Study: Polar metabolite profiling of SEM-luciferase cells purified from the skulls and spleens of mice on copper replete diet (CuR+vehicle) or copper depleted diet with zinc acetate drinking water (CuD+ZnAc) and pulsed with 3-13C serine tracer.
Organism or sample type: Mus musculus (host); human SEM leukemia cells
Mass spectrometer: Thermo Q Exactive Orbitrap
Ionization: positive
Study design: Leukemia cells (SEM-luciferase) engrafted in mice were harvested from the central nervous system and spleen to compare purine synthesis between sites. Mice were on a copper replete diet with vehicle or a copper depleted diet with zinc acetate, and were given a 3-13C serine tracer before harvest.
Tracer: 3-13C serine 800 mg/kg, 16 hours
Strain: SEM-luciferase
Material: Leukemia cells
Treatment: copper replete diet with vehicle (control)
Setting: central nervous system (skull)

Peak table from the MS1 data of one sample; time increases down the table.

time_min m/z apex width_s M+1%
11.03 358.081 1.3e5 12 -
11.03 140.994 1.0e5 10 -
11.03 787.573 8.4e4 20 -
11.03 459.389 7.9e4 22 -
11.03 283.181 7.4e4 23 -
11.03 240.191 7.3e4 12 -
11.05 706.480 2.6e5 14 -
11.05 386.143 8.8e4 62 -
11.05 282.123 8.1e4 17 -
11.07 618.165 5.6e5 31 -
11.07 284.043 3.9e5 15 -
11.07 382.011 1.4e5 20 -
11.07 319.051 1.1e5 33 -
11.07 560.093 9.9e4 15 -
11.07 192.137 7.4e4 21 -
11.09 425.985 7.0e5 14 13
11.09 618.290 4.3e5 16 -
11.09 706.193 4.1e5 31 -
11.09 447.963 1.6e5 12 -
11.09 382.111 1.5e5 70 -
11.09 823.899 1.5e5 30 -
11.09 146.165 1.2e5 50 -
11.09 328.096 1.1e5 145 -
11.09 393.271 9.7e4 14 -
11.09 263.080 9.7e4 13 -
11.09 174.039 8.7e4 27 -
11.09 368.079 8.6e4 27 -
11.09 312.264 8.0e4 13 -
11.09 222.146 7.6e4 19 -
11.09 288.218 7.3e4 9 -
11.11 618.040 5.5e5 42 -
11.11 302.232 3.3e5 402 -
11.11 988.491 9.4e4 8 -
11.11 213.214 8.9e4 59 -
11.11 420.296 8.3e4 41 -
11.11 142.049 7.9e4 13 -
11.13 708.482 2.4e5 130 -
11.13 350.289 9.8e4 42 -
11.13 162.008 9.5e4 66 -
11.13 736.510 8.2e4 27 -
11.13 519.227 7.8e4 9 -
11.13 227.172 7.2e4 16 -
11.15 706.049 4.1e5 28 -
11.15 618.541 1.5e5 30 -
11.15 988.291 1.5e5 27 -
11.15 324.045 1.3e5 21 -
11.17 286.239 4.6e5 395 -
11.17 249.066 1.1e5 10 -
11.17 542.082 8.0e4 20 -
11.17 124.112 7.4e4 8 -
11.19 709.484 9.9e4 19 -
11.19 261.029 7.5e4 7 -
11.21 823.565 1.6e5 42 -
11.21 706.623 1.5e5 41 -
11.21 823.731 1.4e5 42 -
11.21 148.096 8.7e4 16 -
11.21 706.765 8.2e4 9 -
11.21 461.181 7.7e4 21 -
11.23 617.915 6.6e5 35 -
11.23 617.789 5.1e5 23 -
11.23 705.907 3.6e5 34 -
11.23 142.158 8.3e4 14 -
11.23 152.034 7.3e4 22 -
11.24 364.082 2.0e5 14 -
11.24 255.003 1.8e5 15 -
11.24 988.091 1.2e5 24 -
11.24 125.107 8.6e4 54 -
11.24 165.113 7.9e4 24 -
11.24 219.054 7.7e4 14 -
11.24 161.164 7.5e4 13 -
11.26 706.336 4.1e5 27 -
11.26 174.997 2.3e5 16 -
11.26 347.056 1.1e5 40 -
11.28 238.033 7.7e5 13 -
11.28 211.017 1.7e5 13 -
11.28 768.048 1.5e5 13 -
11.28 823.396 1.0e5 38 -
11.28 299.150 9.4e4 13 -
11.28 96.080 9.1e4 72 -
11.28 143.044 7.2e4 7 -
11.32 160.180 1.2e5 86 -
11.32 712.189 1.1e5 14 -
11.32 477.055 9.6e4 22 -
11.32 234.144 8.8e4 62 -
11.34 619.914 1.1e5 8 -
11.36 164.066 3.2e5 17 -
11.36 247.050 2.8e5 13 -
11.36 123.040 2.8e5 16 -
11.36 195.024 1.7e5 12 -
11.36 221.146 1.1e5 9 -
11.38 156.990 1.2e5 16 -
11.40 175.143 9.2e5 19 11
11.40 117.113 3.6e5 17 -
11.40 366.048 2.9e5 16 -
11.40 207.107 2.6e5 16 -
11.40 134.966 1.5e5 16 -
11.40 712.118 1.3e5 5 -
11.40 358.081 1.2e5 17 -
11.40 264.046 1.0e5 22 -
11.40 320.095 1.0e5 10 -
11.40 363.037 9.7e4 21 -
11.40 224.125 8.4e4 22 -
11.40 343.243 7.5e4 28 -
11.42 467.968 1.9e5 15 -
11.42 711.902 1.4e5 17 -
11.42 158.128 8.2e4 8 -
11.42 214.069 8.0e4 26 -
11.42 258.162 7.1e4 8 -
11.44 711.975 1.5e5 14 -
11.44 124.112 8.0e4 29 -
11.44 287.243 7.6e4 12 -
11.48 590.055 4.0e5 15 29
11.48 766.899 1.6e5 31 -
11.48 204.145 1.3e5 21 -
11.48 284.187 7.9e4 9 -
11.50 410.051 5.0e5 17 -
11.50 993.684 2.5e5 49 -
11.50 635.107 2.4e5 12 -
11.50 277.094 1.9e5 14 -
11.50 433.014 1.7e5 15 -
11.50 766.745 1.3e5 40 -
11.50 184.132 7.3e4 15 -
11.50 433.306 7.1e4 12 -
11.52 619.133 3.4e5 10 -
11.52 616.129 3.4e5 10 -
11.52 427.062 2.8e5 17 -
11.52 409.055 1.4e5 19 -
11.52 232.077 1.2e5 29 -
11.52 118.090 1.1e5 19 -
11.52 994.285 1.0e5 13 -
11.52 512.382 9.1e4 17 -
11.52 138.068 8.1e4 14 -
11.54 307.072 1.8e5 9 -
11.54 988.092 1.0e5 8 -
11.54 319.063 8.6e4 7 -
11.57 264.064 1.6e5 15 -
11.57 248.070 1.6e5 16 -
11.57 296.034 8.9e4 37 -
11.57 115.086 8.3e4 8 -
11.57 370.313 8.0e4 14 -
11.59 142.938 4.0e5 14 -
11.59 262.880 2.8e5 12 -
11.59 164.920 1.8e5 14 -
11.59 183.964 1.2e5 13 -
11.59 307.065 1.0e5 14 -
11.59 143.081 1.0e5 78 -
11.59 312.027 9.7e4 10 -
11.59 210.183 8.0e4 21 -
11.61 215.079 5.1e5 17 -
11.61 263.080 5.0e5 14 -
11.61 709.615 4.9e5 41 -
11.61 249.066 4.6e5 12 -
11.61 245.071 1.9e5 14 -
11.61 218.063 9.0e4 10 -
11.61 294.106 8.7e4 42 -
11.61 366.281 8.5e4 31 -
11.61 283.948 7.8e4 12 -
11.61 155.044 7.4e4 14 -
11.63 192.137 8.8e4 24 -
11.63 124.058 8.2e4 7 -
11.63 210.074 7.6e4 10 -
11.65 163.111 7.3e4 14 -
11.71 710.188 8.8e5 40 -
11.71 621.285 5.3e5 28 38
11.71 621.159 4.5e5 28 61
11.71 621.910 1.6e5 24 -
11.71 380.099 9.3e4 14 -
11.71 305.038 8.9e4 13 -
11.71 224.125 8.6e4 10 -
11.71 477.339 8.1e4 20 -
11.71 520.937 7.5e4 8 -
11.73 709.758 9.0e5 43 -
11.73 317.037 5.7e5 19 14
11.73 384.058 5.7e5 17 14
11.73 523.938 4.2e5 14 22
11.73 621.536 4.2e5 30 -
11.73 236.994 2.3e5 23 -
11.73 524.922 1.8e5 13 -
11.73 389.013 1.7e5 21 -
11.73 256.024 1.6e5 13 -
11.73 522.898 1.5e5 13 -
11.73 330.993 1.5e5 10 -
11.73 364.048 1.3e5 23 -
11.73 315.055 1.2e5 14 -
11.73 335.047 1.1e5 20 -
11.73 210.059 9.9e4 8 -
11.73 709.483 9.5e4 22 -
11.73 568.061 8.6e4 15 -
11.73 333.072 7.7e4 12 -
11.75 710.331 7.2e5 29 -
11.75 465.984 5.6e5 15 16
11.75 498.973 5.3e5 14 -
11.75 152.056 4.1e5 17 -
11.75 357.026 3.2e5 34 -
11.75 993.884 2.5e5 48 -
11.75 364.082 1.5e5 14 -
11.75 365.063 1.0e5 14 -
11.75 625.960 1.0e5 9 -
11.75 380.318 7.4e4 26 -
11.75 144.174 7.2e4 34 -
11.77 506.911 6.1e5 13 35
11.77 528.908 3.8e5 17 -
11.77 297.045 2.7e5 15 -
11.77 97.028 2.5e5 17 -
11.77 621.034 2.4e5 8 -
11.77 565.948 1.9e5 14 -
11.77 97.026 1.7e5 15 -
11.77 698.939 1.3e5 7 -
11.77 927.973 8.5e4 7 -
11.77 289.971 8.1e4 9 -
11.77 282.123 7.3e4 31 -
11.79 325.029 1.7e5 21 -
11.79 269.021 1.5e5 26 -
11.79 128.106 8.2e4 10 -
11.81 710.475 3.4e5 64 -
11.81 993.483 2.9e5 41 -
11.83 215.014 6.7e5 24 -
11.83 404.987 4.5e5 19 -
11.83 244.148 8.6e4 45 -
11.83 564.964 8.1e4 7 -
11.83 455.077 7.9e4 10 -
11.85 422.013 4.4e5 17 -
11.85 292.972 3.9e5 13 -
11.85 437.067 2.5e5 81 -
11.85 993.283 2.0e5 52 -
11.85 712.329 2.0e5 7 -
11.85 426.966 1.3e5 12 -
11.87 309.997 6.0e5 14 -
11.87 621.410 5.9e5 29 -
11.87 406.076 4.9e5 12 19
11.87 243.020 4.0e5 22 -
11.87 176.994 3.1e5 14 -
11.87 314.952 1.7e5 13 -
11.87 386.143 8.7e4 7 -
11.87 330.250 8.6e4 70 -
11.87 288.218 7.5e4 8 -
11.88 387.012 2.2e5 13 -
11.88 711.975 1.4e5 9 -
11.90 225.013 2.6e5 19 -
11.90 153.040 1.3e5 10 -
11.90 185.164 8.2e4 23 -
11.92 127.038 1.3e5 21 -
11.92 160.096 7.9e4 153 -
11.94 823.564 1.2e5 27 -
11.94 283.069 9.0e4 28 -
11.96 205.153 1.6e5 24 -
11.96 76.039 7.5e4 6 -
11.96 214.142 7.5e4 7 -
11.96 213.014 7.4e4 10 -
11.98 340.987 5.3e5 24 -
11.98 398.974 3.7e5 15 -
11.98 628.033 1.1e5 10 -
11.98 477.056 9.9e4 26 -
11.98 240.239 9.9e4 286 -
11.98 154.086 9.3e4 149 -
11.98 123.080 8.9e4 44 -
11.98 192.049 8.1e4 15 -
11.98 155.081 7.5e4 7 -
12.00 828.058 7.8e5 42 78
12.00 180.086 7.1e5 48 -
12.00 176.139 7.0e5 135 -
12.00 827.891 5.7e5 35 118
12.00 362.968 2.4e5 20 -
12.00 761.556 1.0e5 40 -
12.00 178.070 1.0e5 24 -
12.00 184.132 9.0e4 16 -
12.00 213.214 8.7e4 252 -
12.00 171.076 8.0e4 23 -
12.00 175.071 7.5e4 15 -
12.00 227.172 7.3e4 34 -
12.00 415.251 7.1e4 44 -
12.02 262.043 8.1e5 22 -
12.02 606.050 6.8e5 12 22
12.02 243.959 6.7e5 17 -
12.02 443.279 3.1e5 117 -
12.02 710.618 2.7e5 21 -
12.02 396.373 2.7e5 230 27
12.02 362.027 2.6e5 17 -
12.02 206.053 2.2e5 17 -
12.02 284.982 2.0e5 17 -
12.02 830.726 1.8e5 35 -
12.02 152.091 1.8e5 22 -
12.02 266.043 1.6e5 13 -
12.02 994.085 1.6e5 43 -
12.02 830.891 1.6e5 21 -
12.02 830.477 1.4e5 12 -
12.02 270.998 1.4e5 8 -
12.02 249.018 1.3e5 10 -
12.02 198.036 1.3e5 23 -
12.02 147.112 1.3e5 22 -
12.02 711.903 1.2e5 9 -
12.02 823.731 1.2e5 12 -
12.02 789.588 1.1e5 37 -
12.02 208.168 1.1e5 49 -
12.02 322.979 1.0e5 13 -
12.02 298.085 9.7e4 87 -
12.02 271.219 9.6e4 36 -
12.02 366.281 8.3e4 19 -
12.02 224.125 8.2e4 101 -
12.02 172.115 8.1e4 13 -
12.02 370.313 7.8e4 41 -
12.02 299.150 7.8e4 54 -
12.02 286.970 7.8e4 8 -
12.02 177.086 7.6e4 19 -
12.02 191.142 7.1e4 10 -
12.04 827.724 2.8e5 27 -
12.04 234.072 2.4e5 17 -
12.04 245.227 2.0e5 16 -
12.04 464.912 1.1e5 17 -
12.04 368.297 9.6e4 77 -
12.04 118.090 8.9e4 31 -
12.04 228.118 8.9e4 80 -
12.04 337.315 8.1e4 10 -
12.04 166.070 8.1e4 31 -
12.04 433.306 8.0e4 6 -
12.04 489.331 8.0e4 12 -
12.04 993.082 7.2e4 6 -
12.06 766.669 1.2e5 13 -
12.06 219.054 1.1e5 58 -
12.06 333.072 1.1e5 36 -
12.06 259.931 1.1e5 15 -
12.06 283.181 1.0e5 28 -
12.08 830.559 1.4e5 35 -
12.08 427.062 9.0e4 13 -
12.08 172.096 8.4e4 91 -
12.10 712.187 2.5e5 37 -
12.10 132.076 8.7e4 96 -
12.12 828.727 2.5e5 22 -
12.12 527.924 2.0e5 15 -
12.12 564.964 1.2e5 12 -
12.12 340.012 8.3e4 19 -
12.12 463.046 8.0e4 13 -
12.12 238.085 7.2e4 13 -
12.14 505.927 4.7e5 16 -
12.14 546.953 1.7e5 15 -
12.14 468.360 8.6e4 38 -
12.16 505.941 7.1e5 15 -
12.16 712.617 1.2e5 19 -
12.16 175.180 8.8e4 47 -
12.16 350.289 8.4e4 20 -
12.16 522.954 8.4e4 8 -
12.16 142.049 8.3e4 17 -
12.16 142.141 8.3e4 178 -
12.16 308.079 8.0e4 9 -
12.16 430.267 8.0e4 40 -
12.18 710.761 1.2e5 10 -
12.18 258.162 7.8e4 6 -
12.18 153.090 7.7e4 16 -
12.19 324.045 1.3e5 19 -
12.21 457.294 1.4e5 122 -
12.21 296.034 9.4e4 28 -
12.23 328.061 4.1e5 12 -
12.23 404.003 3.4e5 22 -
12.23 263.080 2.3e5 10 -
12.23 480.069 1.6e5 19 -
12.25 306.081 8.3e5 13 12
12.25 486.034 2.4e5 13 26
12.25 218.984 1.1e5 9 -
12.25 184.107 1.1e5 89 -
12.25 344.033 1.0e5 8 -
12.25 665.431 7.7e4 8 -
12.25 242.207 7.5e4 12 -
12.29 712.044 2.1e5 29 -
12.31 402.066 9.3e5 16 14
12.31 407.021 5.1e5 18 18
12.31 711.902 1.2e5 14 -
12.33 369.231 5.7e5 23 20
12.33 185.128 1.9e5 16 -
12.35 119.085 1.9e5 74 -
12.35 535.973 9.6e4 21 -
12.35 120.090 7.6e4 113 -
12.37 105.110 7.8e4 14 -
12.37 192.137 7.7e4 16 -
12.39 489.332 7.2e4 91 -
12.41 584.104 9.5e4 26 -
12.41 432.362 8.5e4 77 -
12.41 112.086 7.8e4 30 -
12.43 424.079 5.1e5 12 19
12.43 665.431 9.3e4 110 -
12.43 357.233 8.5e4 23 -
12.43 96.044 8.5e4 122 -
12.43 186.112 7.2e4 14 -
12.45 262.880 1.0e5 47 -
12.45 711.976 8.4e4 11 -
12.47 118.090 1.0e5 32 -
12.49 315.068 4.1e5 16 -
12.49 334.063 8.6e4 5 -
12.51 118.082 7.3e4 28 -
12.62 712.330 1.3e5 14 -
12.62 446.069 1.2e5 14 -
12.64 115.086 7.3e5 21 -
12.64 117.073 2.1e5 21 -
12.64 621.911 7.4e4 12 -
12.66 70.065 1.6e5 23 -
12.66 386.073 1.4e5 14 -
12.66 128.106 7.8e4 70 -
12.68 363.039 9.6e4 15 -
12.70 710.617 1.3e5 20 -
12.70 993.281 8.9e4 14 -
12.70 512.382 8.9e4 28 -
